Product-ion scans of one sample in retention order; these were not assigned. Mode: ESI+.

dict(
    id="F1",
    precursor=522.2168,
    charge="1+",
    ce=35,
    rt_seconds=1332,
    ms2=[(146.9645,6),(182.0455,100),(248.0685,8),(286.1258,5),(314.3333,13),(321.8525,3),(341.9386,3),(352.1272,34),(352.8195,3),(360.1682,3),(395.2230,3),(455.5434,4),(499.3094,4)]
)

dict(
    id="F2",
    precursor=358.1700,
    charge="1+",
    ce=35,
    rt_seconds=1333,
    ms2=[(114.8987,5),(149.8728,2),(162.9478,2),(178.9193,3),(208.8169,13),(226.0599,3),(258.1885,5),(258.8754,29),(294.3604,21),(295.0424,100),(340.0623,14),(340.8806,70)]
)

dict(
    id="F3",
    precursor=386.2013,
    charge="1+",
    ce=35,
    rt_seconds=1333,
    ms2=[(114.9780,37),(128.8999,15),(142.9235,13),(163.0092,24),(204.7572,15),(208.9050,31),(240.9582,43),(254.1479,33),(258.8071,100),(279.1862,11),(294.7894,96),(321.2631,16),(344.1545,13),(366.0589,13),(368.4140,16),(377.3980,16)]
)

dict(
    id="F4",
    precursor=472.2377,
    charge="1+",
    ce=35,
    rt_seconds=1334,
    ms2=[(162.8020,14),(264.1711,100),(339.9530,32),(368.2031,11),(397.2673,12),(409.9984,11),(426.3592,13),(454.0110,14)]
)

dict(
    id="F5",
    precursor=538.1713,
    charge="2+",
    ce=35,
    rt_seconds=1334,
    ms2=[(231.0976,5),(265.0406,3),(283.9229,3),(306.0388,3),(317.0226,4),(334.1039,93),(365.2051,3),(368.0277,100),(374.0413,5),(394.5616,24),(395.2203,90),(409.2584,81),(434.2070,26),(472.0098,50),(514.9486,5),(520.2471,15),(527.2096,11),(557.2946,3),(602.9875,14),(689.4088,3),(734.4149,8),(735.0787,66)]
)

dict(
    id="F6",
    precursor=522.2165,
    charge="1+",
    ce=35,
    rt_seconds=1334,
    ms2=[(165.1047,11),(182.0316,100),(285.8429,2),(352.2444,29),(377.7001,2),(393.3037,6),(456.0014,3),(480.9455,3),(486.4584,3)]
)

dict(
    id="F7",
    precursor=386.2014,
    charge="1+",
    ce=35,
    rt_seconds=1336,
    ms2=[(115.0503,13),(219.0592,8),(252.9252,7),(254.2888,10),(259.0394,23),(273.0826,16),(295.0103,100),(311.9358,5),(341.0446,20),(345.2177,6),(366.4196,16),(368.1799,14),(369.2658,7)]
)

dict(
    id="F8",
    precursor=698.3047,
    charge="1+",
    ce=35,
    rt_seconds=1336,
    ms2=[(401.4301,80),(634.2728,100)]
)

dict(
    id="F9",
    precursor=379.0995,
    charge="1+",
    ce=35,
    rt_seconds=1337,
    ms2=[(151.0431,8),(246.9757,69),(250.2795,9),(301.1432,17),(305.2253,50),(314.1586,22),(315.8647,12),(317.3761,9),(319.1391,8),(323.1280,14),(331.0001,11),(333.3162,17),(334.3642,13),(359.9643,13),(361.1608,100),(369.3657,12)]
)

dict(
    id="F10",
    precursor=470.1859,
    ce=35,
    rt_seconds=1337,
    ms2=[(423.9654,22),(449.7191,26),(452.1844,100),(461.9578,27)]
)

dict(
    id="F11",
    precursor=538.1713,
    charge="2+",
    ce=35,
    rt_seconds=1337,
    ms2=[(241.1569,3),(262.7592,2),(264.2070,2),(294.9757,13),(308.2471,2),(329.0882,2),(330.0617,3),(334.0624,53),(368.0172,100),(395.1448,68),(406.1492,5),(409.1404,36),(411.0885,3),(434.1125,9),(463.1228,2),(472.0989,49),(519.9114,2),(527.4008,10),(602.7601,18),(689.0765,3),(734.3016,4),(735.0507,54)]
)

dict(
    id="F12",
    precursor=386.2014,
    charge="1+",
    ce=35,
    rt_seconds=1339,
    ms2=[(254.1862,6),(256.0323,6),(257.0509,9),(277.2977,11),(294.2250,13),(295.0113,100),(310.8404,9),(340.3970,15),(366.3955,6),(368.1396,22)]
)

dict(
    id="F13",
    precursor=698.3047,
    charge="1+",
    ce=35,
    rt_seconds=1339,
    ms2=[(276.7541,64),(600.2217,73),(654.3688,55),(680.2728,100)]
)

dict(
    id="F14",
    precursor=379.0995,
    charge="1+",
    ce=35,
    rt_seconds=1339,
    ms2=[(120.0851,10),(134.0597,9),(160.0167,7),(162.0622,8),(218.2196,13),(230.1183,14),(247.0702,100),(282.1494,17),(314.0755,26),(333.1685,12),(334.0826,9),(360.1421,21),(361.1354,99),(362.1956,26)]
)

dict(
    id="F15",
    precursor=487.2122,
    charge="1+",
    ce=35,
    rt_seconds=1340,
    ms2=[(174.8193,35),(280.2560,20),(361.1870,27),(405.3266,25),(445.8790,22),(469.1186,100)]
)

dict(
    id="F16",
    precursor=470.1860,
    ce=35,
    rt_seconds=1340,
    ms2=[(360.2012,48),(424.0811,57),(433.9117,44),(452.1362,100),(453.0192,39)]
)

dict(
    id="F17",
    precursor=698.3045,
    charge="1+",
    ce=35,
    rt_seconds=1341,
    ms2=[(255.1892,73),(566.2596,67),(574.8511,73),(582.1188,100),(666.9585,80)]
)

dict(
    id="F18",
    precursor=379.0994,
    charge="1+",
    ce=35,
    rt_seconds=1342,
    ms2=[(112.1111,14),(133.0421,8),(161.1420,17),(234.1250,10),(243.2877,10),(247.1049,100),(249.0148,19),(250.1533,12),(261.0478,10),(305.3509,40),(315.9984,11),(331.0324,27),(332.9595,9),(334.0409,11),(346.6956,10),(361.1870,40),(370.4433,16)]
)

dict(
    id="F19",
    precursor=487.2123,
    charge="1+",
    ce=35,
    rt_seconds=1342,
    ms2=[(394.5851,75),(412.3675,62),(421.0872,100),(427.0870,50)]
)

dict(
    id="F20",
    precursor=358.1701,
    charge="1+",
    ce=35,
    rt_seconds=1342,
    ms2=[(105.9575,5),(109.8880,4),(175.9214,6),(179.0439,5),(209.1535,14),(209.9227,4),(243.9343,6),(259.0352,16),(259.8632,16),(280.7727,4),(295.1017,43),(296.0393,100),(308.0302,9),(313.0599,8),(314.3373,5),(341.7779,69),(349.8268,11)]
)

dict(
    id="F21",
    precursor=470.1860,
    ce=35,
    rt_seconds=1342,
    ms2=[(251.9341,30),(398.2529,23),(452.1957,100)]
)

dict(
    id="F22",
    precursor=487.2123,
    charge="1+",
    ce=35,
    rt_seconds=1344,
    ms2=[(324.6766,92),(395.3535,100),(409.2319,92),(410.8878,77),(469.3202,92)]
)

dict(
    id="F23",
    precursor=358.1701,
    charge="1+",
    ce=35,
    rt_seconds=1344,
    ms2=[(139.0052,4),(167.8551,5),(179.1905,4),(191.0413,5),(209.0863,7),(259.1091,11),(270.8478,5),(278.0404,4),(295.6740,100),(313.1847,30),(328.9620,6),(341.2275,49),(341.8826,43)]
)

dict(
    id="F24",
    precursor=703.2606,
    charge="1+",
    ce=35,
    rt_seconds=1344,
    ms2=[(363.2204,100),(395.2164,38),(436.1214,21),(493.4434,16),(527.1014,25),(530.6684,18),(532.0180,43)]
)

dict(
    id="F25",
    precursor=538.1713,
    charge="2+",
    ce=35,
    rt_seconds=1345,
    ms2=[(227.9133,3),(231.1335,10),(264.1053,6),(295.1299,5),(302.0273,8),(306.0969,5),(317.2156,4),(330.1458,9),(334.1191,100),(365.0445,4),(367.9944,94),(393.2404,4),(395.1161,86),(409.0897,73),(434.0797,26),(434.7040,3),(472.1246,43),(520.2483,12),(527.2165,17),(603.1188,4),(733.7323,6),(734.9815,88)]
)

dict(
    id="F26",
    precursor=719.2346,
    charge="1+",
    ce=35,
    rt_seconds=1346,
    ms2=[(364.9129,50),(557.2700,60),(626.8363,100)]
)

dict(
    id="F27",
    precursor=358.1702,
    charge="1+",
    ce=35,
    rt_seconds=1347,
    ms2=[(142.8437,8),(151.0062,4),(209.9185,24),(252.8468,4),(259.9127,25),(278.1689,6),(293.1909,14),(294.3373,6),(295.1440,56),(296.0441,100),(313.1094,7),(328.7759,10),(330.9350,24),(342.2853,6)]
)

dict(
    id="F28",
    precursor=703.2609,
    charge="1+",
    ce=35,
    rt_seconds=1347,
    ms2=[(361.3185,43),(363.3411,100),(533.6926,19),(540.2031,20),(574.4318,22),(657.1591,11),(683.8561,14)]
)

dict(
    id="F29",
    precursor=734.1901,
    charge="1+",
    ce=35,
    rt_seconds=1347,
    ms2=[(256.0609,2),(276.0688,6),(312.0679,3),(318.1445,5),(328.1846,4),(362.8969,3),(364.1683,67),(393.9534,100),(446.1327,2),(490.0908,3),(508.2144,3),(526.0897,65),(563.5191,3),(601.8611,18),(647.4123,3),(715.6669,2)]
)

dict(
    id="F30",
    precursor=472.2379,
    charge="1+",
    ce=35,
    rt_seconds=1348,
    ms2=[(263.3268,20),(265.0668,100),(294.9834,23),(295.8794,16),(300.3454,28),(303.0423,25),(340.3680,26),(367.9529,70),(400.9458,36),(406.6781,28),(427.4199,15),(429.5196,18)]
)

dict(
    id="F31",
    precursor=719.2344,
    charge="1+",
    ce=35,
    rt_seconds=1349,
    ms2=[(379.3051,35),(527.0080,100),(548.4221,85)]
)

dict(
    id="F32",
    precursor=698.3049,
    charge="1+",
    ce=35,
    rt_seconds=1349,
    ms2=[(553.6223,37),(558.7676,33),(564.9374,40),(653.1707,100)]
)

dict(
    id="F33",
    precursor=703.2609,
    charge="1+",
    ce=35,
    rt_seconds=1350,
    ms2=[(363.2133,100),(532.9509,62),(611.2040,17),(686.6889,40)]
)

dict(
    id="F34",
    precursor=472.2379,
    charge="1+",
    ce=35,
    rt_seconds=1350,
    ms2=[(133.0905,10),(264.1861,35),(265.2360,100),(295.0096,10),(296.0779,19),(339.1272,16),(344.0247,13),(368.1583,41),(371.0038,11),(396.1690,9),(405.7345,28),(406.4572,15),(417.0771,12),(423.1980,28),(455.3672,62),(463.6578,28)]
)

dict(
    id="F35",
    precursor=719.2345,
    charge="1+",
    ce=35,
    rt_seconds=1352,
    ms2=[(409.9681,100),(527.2051,68),(672.7185,63),(674.9112,53)]
)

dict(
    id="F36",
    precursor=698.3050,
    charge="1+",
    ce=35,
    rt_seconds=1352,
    ms2=[(448.8801,61),(552.0215,100)]
)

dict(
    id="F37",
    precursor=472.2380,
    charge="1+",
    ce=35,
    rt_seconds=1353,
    ms2=[(218.9825,11),(259.7120,19),(264.2585,21),(265.1571,54),(294.9379,17),(311.1886,14),(368.3491,100),(369.0326,50),(382.2079,24),(427.0230,14),(431.1022,11)]
)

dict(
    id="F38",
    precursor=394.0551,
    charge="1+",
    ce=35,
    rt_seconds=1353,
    ms2=[(318.1012,4),(347.9853,3),(362.8257,1),(364.0360,100)]
)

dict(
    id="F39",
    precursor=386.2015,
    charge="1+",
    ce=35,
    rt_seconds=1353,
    ms2=[(115.0016,10),(203.0074,27),(216.8914,9),(305.2167,10),(340.7442,43),(345.9911,100),(362.8819,11),(364.3137,25),(368.7802,34)]
)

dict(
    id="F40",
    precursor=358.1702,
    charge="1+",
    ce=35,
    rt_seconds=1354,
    ms2=[(114.9595,3),(149.9570,2),(162.9445,1),(178.7976,3),(208.8743,6),(225.9929,2),(241.0296,2),(258.0462,4),(258.8149,26),(294.8369,100),(339.0185,1),(340.1137,11),(340.8948,56)]
)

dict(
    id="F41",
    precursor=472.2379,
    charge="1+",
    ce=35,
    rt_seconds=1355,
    ms2=[(162.9996,6),(174.1601,9),(241.2635,9),(259.0501,19),(264.1283,100),(295.0165,37),(302.7958,5),(340.0703,3),(401.4262,4),(454.4256,18)]
)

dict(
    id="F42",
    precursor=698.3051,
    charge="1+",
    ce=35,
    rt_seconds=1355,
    ms2=[(422.1137,64),(507.5101,100),(548.7678,78),(593.2570,71),(681.0749,64)]
)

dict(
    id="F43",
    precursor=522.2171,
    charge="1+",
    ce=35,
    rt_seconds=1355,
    ms2=[(165.0735,18),(182.0242,100),(286.2198,8),(314.0911,9),(352.0390,35),(363.0115,10),(390.2415,4),(393.1278,5),(499.2312,4)]
)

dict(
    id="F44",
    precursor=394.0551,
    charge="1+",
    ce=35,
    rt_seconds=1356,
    ms2=[(288.0023,2),(318.1200,3),(329.9955,2),(348.0221,4),(364.0408,100)]
)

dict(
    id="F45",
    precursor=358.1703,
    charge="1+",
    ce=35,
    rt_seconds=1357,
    ms2=[(114.9431,5),(149.9445,3),(178.9274,3),(208.8816,11),(226.1389,1),(240.8395,1),(258.2122,6),(258.9230,24),(294.2264,10),(294.9871,100),(340.6981,65)]
)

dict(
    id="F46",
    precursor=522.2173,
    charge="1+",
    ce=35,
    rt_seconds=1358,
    ms2=[(164.9703,16),(182.0278,100),(240.7427,2),(263.1420,4),(311.0371,1),(314.2792,2),(329.4068,5),(352.0662,22),(352.8170,3),(363.0928,3),(393.3153,2),(418.3038,2),(439.4388,2),(456.9127,2),(474.2925,1),(478.1198,3),(480.5850,2),(503.0950,2),(504.1018,10)]
)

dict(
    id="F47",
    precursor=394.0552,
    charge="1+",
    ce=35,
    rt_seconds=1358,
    ms2=[(318.1101,2),(348.0445,3),(364.0702,100)]
)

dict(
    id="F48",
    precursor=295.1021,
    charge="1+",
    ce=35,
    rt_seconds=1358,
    ms2=[(96.9683,24),(98.9909,2),(114.9296,69),(116.9626,2),(127.0079,6),(132.9486,30),(144.9822,42),(161.0351,2),(162.8177,6),(169.0790,3),(174.9699,13),(177.0574,2),(179.0465,3),(204.9555,10),(211.0907,3),(216.8774,7),(223.0437,8),(241.0956,31),(249.0731,22),(250.1597,7),(259.0074,100),(277.1379,68)]
)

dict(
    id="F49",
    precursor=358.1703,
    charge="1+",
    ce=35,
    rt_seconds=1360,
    ms2=[(114.9591,6),(132.9227,1),(150.1073,3),(162.9350,2),(208.8741,13),(226.0318,2),(241.1275,2),(276.7492,2),(293.2396,2),(294.2794,17),(294.9591,100),(340.3586,41),(341.0181,35)]
)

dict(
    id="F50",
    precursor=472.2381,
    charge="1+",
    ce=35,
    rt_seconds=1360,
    ms2=[(173.9729,3),(174.8022,3),(222.7832,2),(229.2590,2),(258.0822,2),(258.8268,12),(264.0207,100),(275.1782,3),(293.7517,3),(294.9622,43),(302.1902,2),(339.4116,2),(340.0213,9),(360.2045,4),(368.1800,5),(425.9956,2),(443.6884,2),(454.1200,3),(455.3689,2)]
)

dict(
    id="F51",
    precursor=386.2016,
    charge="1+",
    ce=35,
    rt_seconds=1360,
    ms2=[(115.0880,10),(156.8539,7),(178.0516,26),(183.9936,7),(238.1996,15),(253.9381,12),(258.8623,42),(265.1482,5),(294.9286,100),(319.6546,16),(325.1031,8),(329.1106,14),(339.0775,7),(366.3450,13),(367.1295,16),(373.3195,16)]
)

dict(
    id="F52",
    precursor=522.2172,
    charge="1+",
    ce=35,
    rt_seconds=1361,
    ms2=[(147.0067,2),(165.0374,13),(182.0989,100),(242.1947,3),(247.9440,3),(286.0552,6),(314.1638,4),(329.0870,3),(352.2484,29),(360.2624,2),(363.1360,4),(418.2525,2),(427.8448,2),(439.4061,2),(448.1722,2),(499.1501,5)]
)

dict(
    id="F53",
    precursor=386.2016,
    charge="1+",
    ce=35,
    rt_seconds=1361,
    ms2=[(209.9821,11),(259.9286,16),(268.9156,8),(295.1771,13),(295.8745,21),(345.9597,100),(367.3617,15)]
)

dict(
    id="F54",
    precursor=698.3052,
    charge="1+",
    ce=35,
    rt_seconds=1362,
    ms2=[(528.3016,100),(566.2651,57),(652.3907,63)]
)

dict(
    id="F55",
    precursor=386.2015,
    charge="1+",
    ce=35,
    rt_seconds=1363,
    ms2=[(132.8217,14),(228.8216,24),(239.0746,9),(258.9655,22),(279.2647,13),(294.8216,100),(296.0536,14),(299.2474,7),(311.2699,17),(324.7181,23),(341.2704,9),(369.1554,17),(377.2170,17)]
)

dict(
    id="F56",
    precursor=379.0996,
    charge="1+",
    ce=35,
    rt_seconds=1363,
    ms2=[(128.9667,15),(144.9946,9),(187.1610,10),(189.0898,13),(204.1867,20),(221.0422,10),(247.1654,100),(249.1984,9),(274.9224,23),(277.0100,11),(278.9348,25),(290.0086,13),(301.2137,8),(305.2784,46),(331.0455,11),(332.0119,12),(334.1518,20),(343.1937,21),(360.0742,9),(361.3014,79),(362.2297,9),(370.4361,10)]
)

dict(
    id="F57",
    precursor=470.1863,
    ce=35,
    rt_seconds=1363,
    ms2=[(238.0166,63),(352.8420,83),(355.5300,56),(403.8153,100),(451.5686,77)]
)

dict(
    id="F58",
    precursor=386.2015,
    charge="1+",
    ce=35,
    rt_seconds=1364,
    ms2=[(136.9712,10),(155.1454,17),(179.2230,14),(207.0397,14),(258.7819,28),(295.9331,41),(312.0455,37),(345.2141,16),(345.8673,95),(351.4325,10),(362.9561,18),(363.9953,43),(367.0277,42),(368.9713,100),(377.9162,18),(384.2340,21)]
)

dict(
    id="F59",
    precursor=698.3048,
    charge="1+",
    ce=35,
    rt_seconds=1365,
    ms2=[(327.1871,100),(404.9603,39),(446.1415,78),(515.9543,50),(528.0202,83),(582.6513,68),(608.3329,34),(679.1802,89)]
)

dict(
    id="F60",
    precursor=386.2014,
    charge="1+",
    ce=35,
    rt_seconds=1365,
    ms2=[(120.0121,8),(132.8497,8),(178.0965,15),(237.9442,7),(249.9783,7),(274.0906,8),(293.9164,6),(294.9285,100),(320.8131,24),(340.3908,10),(354.8850,7),(365.1590,7),(368.1477,22),(376.1761,10)]
)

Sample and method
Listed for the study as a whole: Petroselinum crispum, blank sample
Mass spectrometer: LTQ-FT (Thermo Fisher Scientific)
Sample: cultivar: Paramount; organism: Petroselinum crispum; tissue: root; treatment: cultivation shelf grown
Study: LC-MS analysis of parsley
